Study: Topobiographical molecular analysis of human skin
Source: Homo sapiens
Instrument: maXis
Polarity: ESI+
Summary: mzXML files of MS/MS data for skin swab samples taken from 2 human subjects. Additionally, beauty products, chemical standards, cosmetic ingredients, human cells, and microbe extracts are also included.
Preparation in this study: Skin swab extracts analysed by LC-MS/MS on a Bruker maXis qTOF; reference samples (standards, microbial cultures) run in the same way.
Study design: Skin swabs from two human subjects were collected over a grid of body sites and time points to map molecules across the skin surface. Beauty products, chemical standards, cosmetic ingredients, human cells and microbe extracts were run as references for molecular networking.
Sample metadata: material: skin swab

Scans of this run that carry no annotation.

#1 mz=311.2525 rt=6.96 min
{"x": [109.062, 109.099, 110.974, 111.083, 120.110, 121.100, 139.108, 143.099, 149.058, 149.134, 151.001, 153.124, 157.126, 167.143, 177.162, 181.122, 182.105, 186.071, 199.164, 200.108, 205.120, 205.194, 213.185, 223.213, 229.209, 237.183, 247.231, 267.163, 275.199, 275.274, 293.245, 293.284, 294.260, 295.300, 309.161, 311.255],
 "abundance": [3, 3, 4, 5, 3, 3, 4, 5, 4, 6, 4, 6, 4, 6, 8, 5, 4, 5, 5, 5, 5, 7, 7, 5, 4, 4, 4, 4, 4, 9, 18, 5, 9, 4, 4, 100]}

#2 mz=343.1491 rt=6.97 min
{"x": [105.034, 106.039, 107.082, 119.084, 131.083, 163.075, 164.078, 165.084, 169.132, 192.098, 215.104, 233.226, 241.190, 249.262, 264.107, 267.208, 285.032, 287.272, 293.203, 295.300, 302.176, 307.264, 319.159, 321.929, 324.357, 341.325],
 "abundance": [51, 9, 3, 3, 3, 100, 13, 4, 4, 4, 3, 3, 3, 3, 3, 4, 3, 4, 3, 3, 3, 6, 4, 4, 6, 5]}

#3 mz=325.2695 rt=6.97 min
{"x": [106.037, 109.097, 111.079, 135.118, 149.097, 163.075, 187.141, 196.115, 196.143, 197.012, 201.147, 233.238, 243.880, 248.227, 265.252, 267.152, 267.262, 269.128, 273.188, 285.166, 285.274, 290.253, 291.272, 301.033, 302.871, 303.191, 303.291, 307.260, 308.264, 309.211, 313.097, 320.155, 321.055, 323.175, 323.257, 325.272],
 "abundance": [49, 27, 49, 53, 51, 37, 43, 41, 39, 45, 41, 45, 39, 45, 33, 35, 35, 39, 49, 31, 98, 35, 51, 45, 39, 47, 51, 96, 94, 43, 41, 41, 43, 39, 41, 100]}

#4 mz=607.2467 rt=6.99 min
{"x": [105.034, 106.037, 106.072, 123.044, 136.118, 160.120, 161.098, 163.075, 164.078, 195.097, 208.069, 209.097, 221.117, 222.119, 224.167, 228.192, 233.144, 261.108, 267.123, 267.149, 273.156, 278.113, 334.179, 365.131, 366.137, 369.130, 371.311, 419.328, 427.178, 428.173, 428.350, 437.344, 447.350, 589.408, 604.448, 605.405],
 "abundance": [24, 7, 4, 3, 3, 3, 4, 100, 10, 3, 3, 3, 11, 6, 3, 3, 4, 3, 3, 5, 3, 3, 4, 5, 5, 3, 3, 7, 5, 4, 5, 5, 5, 4, 5, 5]}

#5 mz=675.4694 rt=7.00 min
{"x": [105.035, 109.106, 131.065, 133.085, 144.073, 161.114, 163.072, 171.104, 177.113, 184.073, 185.128, 237.150, 245.118, 325.196, 327.251, 337.102, 338.105, 360.177, 365.135, 366.140, 371.239, 387.227, 469.322, 469.357, 479.298, 486.336, 604.339, 623.456, 657.447, 658.438, 666.966, 672.451, 672.987, 673.393, 673.448, 675.476],
 "abundance": [4, 3, 3, 7, 4, 4, 4, 4, 4, 8, 4, 3, 4, 4, 4, 37, 7, 5, 100, 12, 5, 4, 4, 6, 4, 3, 3, 4, 4, 5, 7, 4, 3, 5, 5, 63]}

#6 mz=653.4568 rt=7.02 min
{"x": [99.084, 111.117, 121.100, 133.086, 155.098, 177.111, 227.128, 239.144, 287.178, 292.159, 309.165, 311.248, 312.256, 333.196, 337.103, 338.106, 339.109, 340.116, 345.226, 365.133, 366.143, 387.241, 483.364, 484.379, 493.351, 596.622, 615.618, 622.920, 623.451, 635.441, 637.433, 639.400, 645.436, 647.456, 651.421, 653.462],
 "abundance": [5, 4, 6, 10, 7, 13, 7, 6, 4, 4, 4, 7, 4, 6, 68, 9, 9, 4, 5, 28, 4, 8, 9, 6, 5, 4, 5, 4, 5, 8, 5, 5, 5, 5, 12, 100]}

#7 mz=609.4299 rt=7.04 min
{"x": [105.032, 106.070, 124.081, 133.086, 144.073, 163.074, 173.133, 177.112, 179.110, 181.122, 221.115, 222.123, 232.131, 267.155, 279.169, 333.195, 353.165, 365.133, 369.129, 371.139, 393.362, 395.364, 396.369, 526.433, 527.431, 531.383, 532.386, 600.931, 601.425, 603.400, 603.896, 604.408, 606.447, 607.378, 607.414, 609.435],
 "abundance": [10, 3, 5, 19, 6, 46, 4, 8, 3, 3, 15, 3, 3, 6, 3, 5, 3, 3, 6, 4, 3, 35, 10, 4, 4, 14, 5, 10, 7, 4, 6, 3, 3, 4, 5, 100]}

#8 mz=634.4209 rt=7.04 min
{"x": [133.084, 177.115, 225.171, 243.157, 254.164, 262.108, 305.746, 311.235, 319.189, 337.104, 338.104, 385.176, 391.248, 399.121, 409.350, 410.132, 421.257, 425.337, 443.347, 509.206, 600.927, 605.811, 613.464, 622.942, 623.440, 623.938, 630.243, 631.242, 631.447, 631.952, 632.246, 632.408, 632.452, 634.424],
 "abundance": [13, 8, 8, 7, 7, 9, 7, 7, 8, 14, 9, 6, 8, 7, 10, 8, 9, 9, 11, 11, 9, 7, 7, 12, 10, 9, 7, 32, 67, 100, 13, 7, 38, 68]}

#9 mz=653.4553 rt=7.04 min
{"x": [102.065, 125.095, 177.112, 181.045, 193.119, 215.142, 221.127, 245.136, 311.252, 323.261, 337.102, 338.105, 339.106, 365.134, 366.140, 371.181, 395.360, 399.284, 483.371, 484.376, 553.434, 570.454, 571.476, 572.436, 575.411, 576.414, 591.505, 614.434, 617.432, 622.928, 634.505, 635.397, 635.453, 637.408, 651.397, 653.453],
 "abundance": [6, 10, 14, 6, 10, 6, 7, 9, 8, 6, 100, 34, 17, 79, 25, 6, 6, 7, 23, 12, 7, 10, 6, 7, 25, 8, 6, 6, 8, 7, 7, 8, 7, 6, 14, 10]}

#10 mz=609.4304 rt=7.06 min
{"x": [91.053, 105.032, 117.091, 125.060, 133.087, 163.075, 164.077, 175.149, 221.115, 222.123, 253.194, 255.209, 268.122, 307.926, 311.255, 315.215, 325.189, 369.125, 377.208, 393.345, 395.363, 396.367, 397.374, 411.362, 429.375, 447.384, 503.313, 531.389, 579.415, 589.442, 600.915, 601.426, 603.383, 607.341, 607.435, 609.437],
 "abundance": [5, 11, 6, 4, 10, 42, 10, 4, 12, 3, 3, 3, 3, 3, 4, 3, 4, 4, 4, 4, 54, 20, 4, 11, 5, 8, 3, 6, 6, 4, 9, 8, 7, 5, 3, 100]}

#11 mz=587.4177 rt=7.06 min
{"x": [102.067, 111.083, 124.082, 131.070, 133.086, 166.095, 177.110, 178.116, 197.230, 199.129, 243.125, 311.258, 377.217, 487.322, 527.346, 528.587, 569.345, 571.382, 578.910, 579.413, 579.911, 580.416, 581.390, 581.898, 584.472, 585.378, 587.422],
 "abundance": [2, 2, 4, 3, 18, 2, 4, 3, 2, 3, 4, 2, 3, 2, 2, 3, 3, 3, 12, 16, 6, 3, 7, 4, 3, 4, 100]}

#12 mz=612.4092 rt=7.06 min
{"x": [133.087, 147.117, 155.111, 157.103, 177.116, 187.150, 241.194, 262.256, 279.245, 287.273, 289.285, 325.197, 329.308, 365.138, 371.254, 377.207, 395.365, 396.371, 411.356, 447.391, 453.266, 502.811, 531.370, 578.297, 593.400, 595.384, 600.924, 601.421, 603.402, 603.916, 608.917, 609.326, 609.436, 609.944, 610.440, 612.415],
 "abundance": [17, 14, 10, 9, 20, 10, 8, 8, 10, 13, 12, 9, 10, 11, 8, 11, 100, 21, 14, 10, 9, 13, 13, 9, 11, 11, 19, 19, 14, 11, 8, 11, 93, 57, 45, 86]}

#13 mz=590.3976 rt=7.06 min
{"x": [79.971, 117.090, 133.085, 175.095, 177.111, 199.122, 297.235, 329.304, 333.183, 337.100, 377.214, 411.363, 421.238, 481.254, 490.289, 569.320, 570.395, 578.910, 579.412, 579.916, 581.386, 581.889, 587.359, 587.423, 587.505, 587.926, 588.426, 590.403],
 "abundance": [4, 6, 14, 6, 9, 4, 4, 5, 5, 4, 6, 7, 6, 4, 5, 6, 4, 28, 18, 6, 14, 5, 4, 86, 5, 89, 45, 100]}

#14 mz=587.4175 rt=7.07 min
{"x": [131.071, 133.084, 146.092, 164.140, 177.110, 178.113, 194.199, 203.109, 219.100, 255.201, 263.126, 275.217, 289.135, 311.251, 337.100, 343.157, 408.236, 409.339, 411.361, 485.323, 553.397, 556.897, 557.394, 557.903, 559.402, 559.879, 567.301, 578.910, 579.415, 579.906, 581.387, 585.039, 585.387, 587.424],
 "abundance": [6, 13, 4, 4, 5, 5, 4, 5, 4, 4, 6, 4, 4, 5, 7, 6, 5, 4, 6, 4, 4, 10, 6, 8, 4, 4, 4, 15, 13, 7, 4, 5, 5, 100]}

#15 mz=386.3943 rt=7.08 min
{"x": [100.991, 109.066, 111.119, 137.136, 145.020, 156.133, 181.120, 221.147, 224.007, 249.143, 253.173, 279.235, 280.143, 292.305, 324.359, 325.197, 333.194, 333.347, 334.219, 338.379, 350.378, 352.258, 366.786, 368.295, 368.388, 369.391, 370.389, 384.276, 386.398],
 "abundance": [5, 4, 5, 4, 4, 4, 4, 5, 4, 4, 4, 4, 4, 4, 3, 4, 4, 4, 5, 8, 13, 6, 5, 5, 73, 36, 3, 4, 100]}

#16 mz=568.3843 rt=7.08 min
{"x": [133.086, 177.113, 221.135, 285.281, 289.160, 333.187, 375.200, 377.215, 419.220, 459.275, 469.346, 472.287, 533.366, 535.350, 556.898, 557.397, 557.893, 559.375, 559.875, 560.380, 560.874, 565.411, 565.912, 566.412, 568.389],
 "abundance": [14, 5, 7, 4, 4, 5, 4, 5, 4, 4, 4, 4, 4, 4, 20, 22, 10, 11, 8, 6, 4, 100, 73, 37, 78]}

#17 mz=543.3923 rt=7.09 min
{"x": [97.068, 102.066, 133.084, 134.085, 177.108, 227.127, 254.138, 261.105, 329.304, 428.261, 436.769, 437.270, 509.381, 515.356, 520.332, 525.369, 526.373, 527.388, 531.443, 534.885, 535.386, 535.889, 536.386, 537.360, 537.865, 538.359, 538.885, 540.416, 543.397],
 "abundance": [1, 2, 5, 2, 5, 1, 2, 2, 2, 2, 3, 2, 1, 1, 2, 2, 2, 2, 1, 30, 19, 6, 2, 14, 7, 2, 2, 2, 100]}

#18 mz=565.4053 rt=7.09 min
{"x": [102.067, 124.082, 133.086, 135.102, 144.076, 146.094, 177.113, 221.140, 223.153, 239.150, 295.266, 311.179, 325.196, 326.206, 333.187, 333.830, 343.264, 385.247, 394.247, 415.272, 437.309, 463.243, 481.263, 534.878, 535.394, 536.380, 537.358, 555.904, 556.896, 557.401, 557.896, 562.354, 563.352, 563.381, 563.850, 565.410],
 "abundance": [3, 3, 14, 2, 2, 10, 4, 2, 2, 3, 3, 2, 4, 4, 4, 2, 3, 3, 2, 2, 2, 2, 4, 5, 5, 2, 3, 2, 27, 9, 4, 3, 4, 5, 4, 100]}

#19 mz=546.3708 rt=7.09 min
{"x": [117.089, 133.084, 134.093, 177.109, 197.229, 221.137, 265.163, 266.163, 276.161, 283.166, 295.690, 333.195, 337.097, 377.216, 378.212, 421.238, 427.299, 436.770, 439.263, 439.760, 445.773, 497.305, 527.374, 534.885, 535.387, 535.887, 536.391, 537.360, 537.865, 538.361, 543.397, 543.898, 544.399, 546.377],
 "abundance": [4, 9, 4, 8, 4, 5, 4, 5, 4, 4, 4, 5, 5, 5, 4, 4, 5, 5, 5, 4, 4, 5, 4, 32, 21, 17, 4, 31, 9, 5, 69, 94, 30, 100]}

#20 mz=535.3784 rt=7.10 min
{"x": [133.084, 141.054, 177.113, 206.072, 234.118, 243.152, 255.151, 260.149, 267.134, 285.279, 295.697, 304.687, 309.199, 327.754, 328.263, 328.753, 329.303, 362.121, 362.241, 371.787, 374.260, 408.196, 428.254, 428.775, 436.779, 438.316, 439.740, 479.396, 519.326, 526.371, 526.871, 527.372, 532.375, 533.315, 533.380, 535.381],
 "abundance": [52, 16, 22, 15, 21, 38, 17, 20, 17, 20, 15, 16, 15, 17, 16, 16, 21, 16, 16, 26, 23, 17, 21, 17, 34, 16, 16, 21, 19, 24, 26, 24, 22, 17, 51, 100]}

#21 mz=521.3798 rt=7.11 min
{"x": [133.085, 177.112, 197.224, 210.117, 221.141, 232.129, 254.142, 277.096, 285.278, 295.689, 317.698, 327.761, 349.772, 372.285, 406.249, 414.759, 417.230, 419.235, 472.823, 504.356, 512.871, 513.373, 513.871, 514.373, 515.349, 515.847, 516.354, 521.384],
 "abundance": [10, 4, 2, 3, 2, 2, 2, 2, 3, 3, 2, 2, 4, 2, 2, 4, 3, 2, 2, 3, 50, 23, 10, 3, 15, 7, 4, 100]}

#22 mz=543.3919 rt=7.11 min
{"x": [98.074, 102.068, 117.092, 124.079, 125.081, 125.096, 133.086, 134.094, 159.116, 175.131, 177.113, 209.111, 221.138, 227.123, 245.130, 265.136, 329.304, 340.719, 363.299, 399.268, 423.328, 436.766, 507.364, 509.994, 512.868, 525.377, 526.375, 526.833, 534.398, 534.882, 535.384, 535.893, 537.360, 537.856, 541.346, 543.396],
 "abundance": [4, 4, 7, 7, 4, 5, 14, 4, 4, 4, 6, 4, 9, 8, 5, 5, 6, 4, 4, 5, 4, 4, 5, 6, 14, 10, 4, 4, 4, 32, 23, 7, 13, 7, 4, 100]}

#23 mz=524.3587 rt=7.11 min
{"x": [133.085, 134.088, 177.112, 199.125, 210.118, 211.133, 221.138, 232.127, 254.138, 265.166, 274.179, 289.161, 298.165, 308.265, 349.780, 365.141, 406.254, 414.759, 504.360, 512.873, 513.374, 513.875, 514.378, 515.349, 515.849, 516.353, 516.853, 521.384, 521.884, 522.386, 524.363],
 "abundance": [17, 5, 12, 6, 8, 5, 5, 6, 5, 5, 5, 5, 5, 5, 6, 5, 6, 5, 5, 53, 53, 19, 10, 42, 27, 13, 6, 100, 98, 51, 90]}

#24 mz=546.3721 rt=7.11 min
{"x": [102.071, 127.148, 144.076, 145.065, 173.130, 177.110, 183.137, 186.119, 209.113, 215.142, 227.125, 243.108, 245.132, 245.222, 246.149, 254.135, 297.223, 377.198, 425.188, 436.787, 450.267, 509.381, 515.839, 516.349, 520.305, 525.387, 526.371, 534.882, 535.389, 535.885, 537.361, 537.861, 543.393, 543.900, 544.393, 546.377],
 "abundance": [11, 11, 14, 10, 14, 18, 13, 10, 11, 10, 30, 10, 16, 10, 11, 14, 11, 15, 10, 11, 10, 15, 12, 11, 12, 13, 11, 35, 38, 10, 33, 11, 77, 100, 41, 70]}

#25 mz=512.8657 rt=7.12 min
{"x": [113.064, 124.079, 133.086, 147.050, 166.090, 243.150, 263.132, 278.173, 285.278, 286.286, 287.181, 293.231, 296.193, 297.238, 305.744, 327.766, 329.307, 350.276, 373.322, 376.212, 406.249, 406.750, 413.273, 414.761, 453.332, 454.338, 491.294, 495.848, 501.896, 504.355, 504.860, 505.358, 509.833, 510.335, 511.278, 512.870],
 "abundance": [7, 11, 24, 7, 8, 14, 8, 9, 13, 10, 11, 8, 8, 8, 15, 20, 15, 13, 10, 8, 12, 9, 7, 21, 8, 10, 8, 8, 9, 18, 11, 9, 8, 10, 8, 100]}

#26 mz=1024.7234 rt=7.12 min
{"x": [105.069, 131.072, 149.133, 163.151, 173.127, 175.113, 193.122, 195.119, 198.136, 209.114, 223.124, 227.121, 239.144, 241.196, 256.165, 264.136, 266.171, 280.176, 296.148, 297.230, 334.262, 368.394, 385.196, 460.214, 485.249, 511.306, 523.798, 532.364, 641.606, 674.060, 707.315, 787.439, 1021.596, 1021.676, 1022.661, 1024.734],
 "abundance": [7, 7, 6, 6, 8, 6, 7, 6, 7, 9, 6, 6, 6, 6, 6, 7, 6, 6, 6, 6, 7, 13, 6, 6, 6, 6, 6, 6, 7, 6, 6, 6, 10, 11, 7, 100]}

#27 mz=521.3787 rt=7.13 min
{"x": [102.067, 124.033, 133.085, 160.989, 225.100, 243.148, 265.162, 285.099, 295.696, 323.250, 333.190, 337.106, 339.722, 362.231, 393.807, 405.233, 406.248, 414.756, 415.259, 417.738, 479.807, 499.271, 504.335, 504.866, 507.357, 512.870, 513.025, 513.373, 513.873, 514.382, 515.341, 515.841, 515.929, 519.305, 519.363, 521.385],
 "abundance": [10, 4, 24, 4, 5, 4, 4, 4, 4, 5, 5, 5, 4, 5, 4, 6, 5, 9, 5, 4, 4, 4, 6, 4, 6, 68, 4, 35, 10, 7, 32, 6, 5, 8, 9, 100]}

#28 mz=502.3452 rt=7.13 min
{"x": [102.067, 133.086, 134.087, 177.111, 188.106, 210.110, 243.155, 252.164, 276.153, 285.279, 330.239, 333.189, 377.217, 384.234, 384.740, 392.744, 393.245, 395.227, 421.189, 437.820, 490.856, 491.358, 491.857, 492.361, 493.334, 493.839, 494.337, 494.838, 499.370, 499.874, 500.374, 502.348],
 "abundance": [5, 16, 8, 10, 7, 6, 5, 6, 6, 8, 5, 6, 9, 6, 6, 5, 10, 6, 12, 5, 82, 65, 26, 8, 74, 35, 20, 6, 76, 79, 34, 100]}

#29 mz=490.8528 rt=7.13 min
{"x": [109.104, 133.085, 157.103, 162.086, 177.109, 188.101, 197.219, 210.119, 221.140, 265.164, 291.133, 295.707, 297.240, 319.266, 327.758, 329.302, 330.301, 339.715, 384.235, 384.408, 384.733, 392.744, 393.250, 395.224, 396.219, 397.243, 404.733, 456.348, 469.352, 471.349, 482.343, 482.856, 483.350, 487.827, 489.312, 490.854],
 "abundance": [10, 17, 6, 6, 12, 6, 9, 6, 10, 8, 6, 6, 9, 6, 6, 7, 7, 6, 18, 6, 10, 18, 7, 11, 6, 6, 6, 11, 10, 9, 23, 12, 7, 11, 10, 100]}

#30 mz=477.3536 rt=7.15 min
{"x": [133.084, 166.089, 177.110, 188.099, 221.138, 309.190, 330.742, 362.218, 362.720, 370.735, 371.737, 373.212, 377.213, 457.357, 460.832, 468.844, 469.345, 469.845, 471.321, 471.821, 477.356],
 "abundance": [11, 3, 4, 3, 3, 3, 4, 4, 3, 12, 4, 6, 3, 4, 4, 100, 45, 13, 37, 18, 52]}

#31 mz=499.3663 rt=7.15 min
{"x": [102.069, 111.046, 111.077, 124.079, 129.054, 133.083, 144.078, 154.093, 177.088, 177.114, 228.144, 261.106, 273.167, 295.680, 297.151, 299.258, 371.204, 384.736, 393.276, 401.214, 416.318, 457.301, 463.342, 468.842, 469.348, 482.384, 483.378, 490.855, 491.223, 491.356, 491.861, 493.333, 493.838, 496.401, 497.399, 499.371],
 "abundance": [7, 7, 6, 10, 10, 7, 6, 6, 12, 14, 6, 8, 9, 10, 6, 6, 7, 8, 8, 15, 7, 7, 8, 11, 14, 9, 9, 100, 6, 31, 14, 12, 14, 10, 7, 79]}

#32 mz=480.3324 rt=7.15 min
{"x": [133.084, 155.097, 177.112, 199.133, 221.134, 295.221, 308.228, 333.186, 362.221, 362.721, 370.736, 371.232, 373.211, 373.714, 377.210, 460.323, 468.846, 469.345, 469.849, 470.347, 470.848, 471.323, 471.825, 472.323, 472.819, 477.356, 477.858, 478.360, 480.336],
 "abundance": [11, 7, 13, 7, 15, 7, 6, 12, 9, 7, 12, 8, 12, 8, 9, 6, 81, 72, 24, 12, 6, 89, 47, 23, 7, 50, 49, 26, 100]}

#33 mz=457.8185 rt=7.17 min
{"x": [131.068, 133.086, 166.093, 177.114, 221.137, 232.129, 243.154, 264.207, 285.276, 286.212, 298.168, 303.132, 333.188, 340.209, 348.721, 349.222, 351.197, 351.701, 421.244, 437.239, 438.316, 438.814, 439.355, 446.830, 447.332, 447.831, 448.325, 449.308, 449.812, 450.314, 455.346, 455.845, 457.822],
 "abundance": [4, 13, 4, 7, 6, 4, 5, 4, 5, 4, 4, 4, 4, 10, 6, 5, 9, 7, 4, 5, 6, 5, 7, 51, 34, 19, 5, 100, 34, 12, 29, 18, 73]}

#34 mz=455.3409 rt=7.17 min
{"x": [127.150, 131.069, 133.086, 177.111, 221.136, 232.126, 276.157, 285.277, 325.286, 327.769, 328.265, 340.209, 340.711, 348.722, 351.199, 351.702, 360.202, 437.230, 438.317, 438.816, 446.830, 447.331, 447.835, 448.335, 449.309, 449.811, 450.313, 455.344],
 "abundance": [4, 4, 13, 5, 5, 6, 4, 10, 12, 3, 4, 9, 7, 10, 12, 5, 3, 5, 11, 7, 100, 52, 17, 5, 75, 28, 11, 39]}

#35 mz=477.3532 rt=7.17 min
{"x": [103.057, 133.087, 135.118, 139.077, 144.078, 150.033, 221.141, 241.075, 243.129, 276.153, 284.998, 295.229, 295.692, 320.236, 331.708, 332.197, 349.777, 373.210, 374.763, 423.353, 424.810, 443.396, 446.833, 447.342, 449.309, 450.305, 460.337, 468.845, 469.344, 469.846, 470.358, 471.321, 471.824, 472.329, 475.304, 477.355],
 "abundance": [9, 22, 9, 9, 9, 11, 14, 11, 9, 10, 10, 10, 11, 10, 9, 10, 10, 16, 9, 12, 9, 9, 20, 11, 20, 12, 16, 100, 98, 27, 11, 45, 41, 9, 10, 51]}

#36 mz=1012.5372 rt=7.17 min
{"x": [105.032, 107.086, 111.044, 115.070, 119.084, 139.075, 139.110, 177.088, 179.097, 183.099, 201.109, 206.106, 209.131, 219.041, 219.121, 251.166, 255.159, 273.167, 377.193, 389.143, 396.337, 446.163, 473.282, 495.255, 577.295, 595.321, 599.285, 615.317, 643.400, 683.820, 795.409, 799.375, 977.502, 995.520, 996.517, 1012.542],
 "abundance": [29, 19, 63, 15, 22, 16, 33, 57, 16, 27, 59, 15, 25, 16, 17, 17, 46, 31, 37, 18, 17, 16, 21, 31, 17, 23, 20, 17, 16, 17, 19, 19, 26, 17, 16, 100]}

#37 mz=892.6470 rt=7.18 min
{"x": [109.102, 125.099, 127.148, 133.085, 177.104, 181.119, 186.138, 213.129, 225.118, 225.145, 227.070, 245.121, 265.165, 269.064, 284.264, 286.276, 292.975, 303.229, 311.271, 331.223, 367.250, 381.114, 415.235, 428.194, 509.281, 699.069, 703.492, 743.551, 840.552, 875.638, 876.630, 889.521, 889.576, 890.546, 890.595, 892.659],
 "abundance": [2, 4, 2, 4, 2, 2, 2, 2, 2, 2, 2, 2, 2, 2, 2, 2, 2, 2, 2, 2, 2, 2, 2, 2, 2, 2, 2, 2, 2, 6, 3, 3, 2, 2, 2, 100]}

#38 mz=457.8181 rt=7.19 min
{"x": [102.918, 109.104, 124.078, 133.083, 197.227, 217.142, 294.223, 318.691, 325.289, 340.203, 340.714, 351.200, 351.696, 374.260, 397.336, 421.351, 427.291, 427.784, 438.326, 439.348, 439.398, 441.364, 446.830, 447.331, 447.832, 449.307, 449.814, 450.312, 455.351, 455.845, 457.820],
 "abundance": [7, 12, 7, 13, 7, 10, 7, 10, 10, 10, 12, 10, 12, 7, 7, 17, 10, 8, 8, 24, 7, 9, 100, 52, 15, 62, 30, 20, 21, 28, 58]}

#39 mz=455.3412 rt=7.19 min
{"x": [110.061, 119.086, 131.088, 133.086, 134.089, 139.146, 221.140, 242.253, 245.225, 254.142, 285.167, 295.228, 305.156, 325.285, 327.757, 333.190, 340.207, 351.203, 399.328, 421.344, 429.231, 433.232, 437.337, 438.320, 439.354, 446.831, 447.326, 447.837, 448.330, 449.308, 449.815, 450.315, 450.818, 452.362, 453.352, 455.345],
 "abundance": [8, 8, 11, 26, 8, 13, 8, 8, 10, 17, 8, 9, 8, 11, 9, 16, 29, 8, 10, 20, 10, 8, 16, 20, 16, 100, 41, 25, 16, 40, 9, 9, 9, 9, 13, 57]}

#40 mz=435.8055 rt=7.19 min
{"x": [111.119, 133.086, 177.109, 188.103, 197.230, 210.116, 221.137, 232.129, 254.141, 265.165, 297.241, 307.168, 318.200, 326.711, 329.187, 330.237, 331.174, 340.207, 353.322, 375.189, 377.213, 381.314, 400.321, 416.303, 416.808, 417.331, 418.332, 424.815, 425.323, 425.820, 427.295, 427.801, 428.299, 433.331, 435.808],
 "abundance": [7, 18, 7, 7, 6, 7, 15, 8, 7, 7, 7, 7, 15, 6, 21, 9, 5, 7, 5, 6, 7, 5, 6, 10, 7, 12, 5, 41, 27, 12, 100, 39, 21, 12, 54]}
